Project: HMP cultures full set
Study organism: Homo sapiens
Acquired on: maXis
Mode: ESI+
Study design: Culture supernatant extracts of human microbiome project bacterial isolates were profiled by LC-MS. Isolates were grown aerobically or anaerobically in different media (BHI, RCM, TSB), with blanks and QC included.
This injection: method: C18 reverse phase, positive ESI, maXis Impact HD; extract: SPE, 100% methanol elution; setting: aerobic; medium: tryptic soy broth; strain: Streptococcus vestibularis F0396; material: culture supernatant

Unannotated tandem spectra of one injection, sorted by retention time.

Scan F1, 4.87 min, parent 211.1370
mz,intensity
211.1389,999
86.0886,127
98.0509,92
183.1317,79
138.1178,56
99.0520,49
155.1488,49
84.9498,47
151.0563,43
172.1111,43
183.0152,43
154.0661,41
86.1109,37
97.0559,37
153.9409,30
203.0154,30

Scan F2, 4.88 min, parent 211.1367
mz,intensity
211.1384,999
86.0882,131
114.0872,112
127.0778,73
115.9940,61
161.9520,61
133.0116,53
155.1381,53
166.1334,53
188.9039,49
183.1418,46
98.0467,44
153.0497,32
188.8661,32

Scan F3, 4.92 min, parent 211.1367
mz,intensity
211.1389,999
86.0879,329
98.0509,138
183.1400,115
206.0209,94
91.0396,82
127.0766,79
143.9924,68
184.1534,68
197.1262,62
164.9981,53
181.0660,53

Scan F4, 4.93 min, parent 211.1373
mz,intensity
211.1371,999
98.0498,130
199.0123,90
138.1177,80
175.1128,76
200.9971,76
155.0768,53
143.9909,42
183.1392,40
84.9499,38
131.9216,38
123.1035,34

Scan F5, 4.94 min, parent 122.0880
mz,intensity
105.0617,999
122.0873,206
106.0644,77
103.0459,32

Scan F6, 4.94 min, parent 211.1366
mz,intensity
211.1379,999
98.0523,144
86.0858,111
96.9765,92
100.0651,66
132.9484,59
183.1469,54
138.1197,42
185.1530,35

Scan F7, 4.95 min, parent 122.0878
mz,intensity
105.0607,999
122.0893,291
79.0437,221
107.0084,86
117.9480,58
116.9579,44
103.0453,42
97.9863,40

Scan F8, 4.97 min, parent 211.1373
mz,intensity
211.1389,999
86.0865,180
154.0654,90
98.0499,84
183.1411,57
194.1267,53
97.0935,41
184.1432,40
168.1352,38
115.0905,34
116.9865,32
164.0655,23

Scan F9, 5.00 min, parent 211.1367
mz,intensity
211.1360,999
86.0873,205
198.0822,104
191.9638,96
149.0977,91
173.0060,83
193.0955,65
131.9303,62
138.1131,62
155.0773,52
183.1469,49
109.0630,42

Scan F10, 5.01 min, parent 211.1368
mz,intensity
211.1369,999
86.0867,176
175.1474,57
114.0826,55
154.0610,53
166.1156,48
98.0528,46
139.1144,44
86.0732,37
127.0811,37
155.0753,33
160.0203,33
155.1403,28
203.0768,20

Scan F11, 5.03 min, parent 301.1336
mz,intensity
301.1321,999
222.9576,150
211.0284,105
203.0229,94
167.1207,90
182.1180,79
271.1129,79
135.9998,75
145.0635,71
164.9758,71
243.1404,56
164.0959,52
155.8521,41

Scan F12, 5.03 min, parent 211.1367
mz,intensity
211.1373,999
98.0497,188
183.1409,165
86.0945,79
154.0639,65
155.1511,61
128.0766,59
130.9278,57
138.1202,57
149.9910,57
169.0598,57
110.0529,54
152.0612,54
170.9879,52
194.1056,46
111.0373,40
151.1059,38

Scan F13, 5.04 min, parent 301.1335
mz,intensity
301.1331,999
149.0127,117
150.9808,109
235.9923,102
159.1110,87
198.9875,87
212.8698,84
267.9837,84
289.1030,84
182.0306,80
213.9237,80
245.0729,80
206.9238,77
265.8918,77
117.9895,73
141.9696,69
254.9561,69
257.0722,69
275.0764,69
259.1131,62
220.8649,44

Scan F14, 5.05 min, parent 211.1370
mz,intensity
211.1369,999
98.0538,129
183.1400,125
184.1464,77
86.0960,71
105.9254,71
200.0746,71
169.0131,63
131.0625,61
131.9253,55
191.0302,55
114.0823,53
87.0858,51
164.1352,47
86.0801,44
126.1223,42
194.1128,40
161.9977,32
168.1418,32
187.0113,28
155.0946,26

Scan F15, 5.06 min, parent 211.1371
mz,intensity
211.1380,999
86.0826,188
98.0513,121
126.1208,88
146.9918,74
84.9508,71
84.0726,67
151.0822,59
114.0779,57
127.0724,55
152.9758,48
183.1236,45
149.9290,43
183.1405,33
155.1415,29

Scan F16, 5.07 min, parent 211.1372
mz,intensity
211.1385,999
98.0548,117
183.1408,108
165.1274,75
86.0609,60
189.0699,60
114.0850,55
130.9835,55
143.9883,55
168.1316,53
86.0864,51
141.1239,51
194.1080,46
153.0422,40
154.0692,40

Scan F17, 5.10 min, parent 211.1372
mz,intensity
211.1363,999
183.1431,131
154.0656,114
107.0684,80
155.1497,75
86.0841,73
86.9472,68
190.0090,63
168.9321,58
193.1265,56
170.8288,53
208.9607,49
81.0573,46
98.0453,44
130.9873,44
138.1198,41
100.0682,39
113.0623,39
149.0066,39

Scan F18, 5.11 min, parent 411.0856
mz,intensity
411.0859,999
312.2437,47
213.1057,41
267.0440,41
299.9706,41
127.0315,37
363.9764,37
134.0885,33
97.0694,30
87.0331,27
150.8952,27
177.9888,27
89.0526,25
303.9976,25
357.0612,24
268.9286,23
318.8297,23
99.9778,22
219.1058,22
242.0211,22
371.0142,22
226.0544,21
371.2252,21
366.8521,19
216.9100,17
343.2093,17
382.7962,17
83.0078,15
370.4023,14
243.0537,13
407.2903,13

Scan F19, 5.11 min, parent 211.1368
mz,intensity
211.1375,999
154.0668,193
138.1209,130
183.1440,112
155.1446,102
98.0479,65
86.0891,61
100.0670,61
201.1125,61
195.0179,56
114.0827,54
162.0028,54
183.1208,54
153.0657,44
155.0708,37
185.1129,37

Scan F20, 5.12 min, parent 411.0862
mz,intensity
411.0846,999
270.3003,82
316.1086,77
250.1682,68
133.0762,61
290.1126,59
145.8697,52
133.0184,49
273.0907,49
307.8017,49
377.1729,49
195.1150,45
216.9200,42
237.0425,42
139.1159,40
312.8418,40
409.2109,40
267.1099,38
229.0554,33
391.1953,33

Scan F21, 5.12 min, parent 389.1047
mz,intensity
223.0559,999
225.0385,537
268.9682,226
167.0468,197
208.9995,192
227.0150,182
227.0580,172
210.8564,167
225.1171,167
190.9747,162
193.0037,153
149.0338,143
209.0442,138
226.9326,138
277.8635,133
147.0655,128
304.8249,128
158.9566,118
255.8090,118
319.0895,118
91.0461,113
226.0307,113
200.9980,108
170.9578,103
223.1501,103
248.9792,103
196.9626,98
288.9279,93
300.0247,93
371.2678,93
177.0026,89
266.9873,89
110.0575,84
207.1361,84
308.1095,84
130.0522,79

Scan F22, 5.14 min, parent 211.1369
mz,intensity
211.1373,999
86.0873,179
138.1280,127
148.8848,76
155.0964,72
114.0854,67
154.0651,65
98.0449,58
140.9793,46
111.0701,44
80.0289,42
155.1476,39
115.8685,30

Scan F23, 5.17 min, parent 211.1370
mz,intensity
211.1377,999
86.0871,289
98.0529,123
183.1438,98
138.1180,90
155.1433,88
114.0721,58

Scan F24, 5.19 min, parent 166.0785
mz,intensity
120.0748,999
84.9526,271
107.0441,151
122.0061,129
142.0157,110
120.9684,98
124.0858,91
148.0656,91
125.0651,76
128.8525,76
122.0768,72
135.9556,72
150.9826,72
143.9898,69
153.0580,54
121.0696,47
159.9862,44

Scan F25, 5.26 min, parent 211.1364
mz,intensity
211.1375,999
86.0855,238
114.0810,70
98.0524,65
113.0634,54
130.0125,54
185.1689,52
143.9905,49
126.1108,45
149.0062,34
183.1379,25

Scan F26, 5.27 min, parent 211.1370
mz,intensity
211.1373,999
86.0851,191
138.1189,125
183.1464,121
98.0497,107
158.0033,57
167.1476,53
143.9894,51
155.0717,47
169.0869,45
192.9910,43
100.0589,41
114.0816,35
157.0626,31
102.9635,29
187.0203,25

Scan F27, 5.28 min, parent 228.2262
mz,intensity
228.2254,999
181.0890,159
116.0934,131
163.9557,111
95.0783,103
114.0809,103
116.0712,96
117.9535,80
182.0867,80
115.0263,52
209.0828,48

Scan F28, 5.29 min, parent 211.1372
mz,intensity
211.1363,999
138.1204,132
183.1392,122
86.0844,117
98.0550,105
187.0624,75
114.0835,67
165.9424,67
194.1243,60
154.0675,57
195.1036,57
173.0040,55
180.0061,35

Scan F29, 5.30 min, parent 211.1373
mz,intensity
211.1374,999
154.0665,145
86.0889,122
153.0610,94
157.0693,89
183.1421,89
126.1199,61
204.9899,61
151.0337,51
136.1065,47
162.9972,40

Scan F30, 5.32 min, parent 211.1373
mz,intensity
211.1365,999
86.0867,140
154.0662,84
183.1366,66
138.1227,54
98.0535,50
120.0680,47
153.0174,45
137.0614,41
114.0836,27

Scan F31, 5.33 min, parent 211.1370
mz,intensity
211.1370,999
86.0873,133
98.0515,133
114.0845,88
183.1416,76
149.0090,55
125.9837,44
113.0792,42
115.9932,38
139.0699,37
138.1137,29
192.0929,23
194.1030,23

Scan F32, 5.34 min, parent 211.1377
mz,intensity
211.1362,999
183.1412,201
154.0710,87
114.0807,59
128.0465,53
176.0946,48
88.9477,46
137.0656,45
98.0466,43
93.0601,41
155.0744,36
155.1096,34
167.0167,30
97.0535,28
138.1191,28

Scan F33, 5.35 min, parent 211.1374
mz,intensity
211.1376,999
98.0513,129
86.0883,88
139.1250,43
114.0827,37
183.1404,37
202.0823,34
193.1242,30
200.0371,27
181.9646,26
165.1333,23
152.9359,22
88.1036,19
194.1092,19

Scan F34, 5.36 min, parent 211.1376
mz,intensity
211.1380,999
86.0875,193
183.1415,193
168.0627,82
110.0522,78
97.0547,76
176.9545,61
114.0847,59
138.1243,54
194.1084,52
112.0163,50
154.0685,46
115.0894,37
206.0264,35
167.8920,28

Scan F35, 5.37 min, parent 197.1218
mz,intensity
197.1218,999
169.1276,142
182.1063,99
124.1005,82
154.0651,70
137.0625,53
116.9197,51
153.1289,51
171.9689,51
115.9505,46
98.0507,43
182.0717,41
126.0506,34

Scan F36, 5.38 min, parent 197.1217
mz,intensity
197.1193,999
98.0506,209
115.9510,102
169.1284,66
182.0757,58
195.1108,52
131.9420,50
124.1040,46
171.9655,42
141.1350,40
178.0950,40
132.9407,36
129.9340,34
126.0269,32
185.1199,32
190.9180,32

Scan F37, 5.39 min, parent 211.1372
mz,intensity
211.1381,999
86.0870,154
154.0622,64
123.1082,51
195.0844,49
148.9868,47
187.0059,47
189.0810,47
155.1483,41
110.0600,40
98.0523,38
200.9182,36
127.0675,32
85.9151,26

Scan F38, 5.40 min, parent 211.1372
mz,intensity
211.1379,999
84.9502,181
98.0485,166
183.1426,143
86.0871,113
139.1219,98
165.0543,98
154.0755,86
114.0865,71
102.9757,68
167.0162,65
97.0895,62
204.9339,56
124.0654,51

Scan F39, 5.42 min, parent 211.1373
mz,intensity
211.1386,999
86.0876,116
183.1464,114
165.0047,72
98.0505,68
125.0621,68
181.9858,68
195.1081,61
199.0004,49
138.1112,47
172.9426,38
155.1442,34
184.1006,30
165.9475,28
185.1579,28

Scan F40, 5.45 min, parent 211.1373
mz,intensity
211.1367,999
86.0867,260
138.1235,121
147.0542,107
80.9448,94
185.0630,75
136.0595,67
148.9375,64
165.0039,64
98.0525,62
209.1288,62
183.1408,51
154.0600,46
183.1212,46
166.1140,35
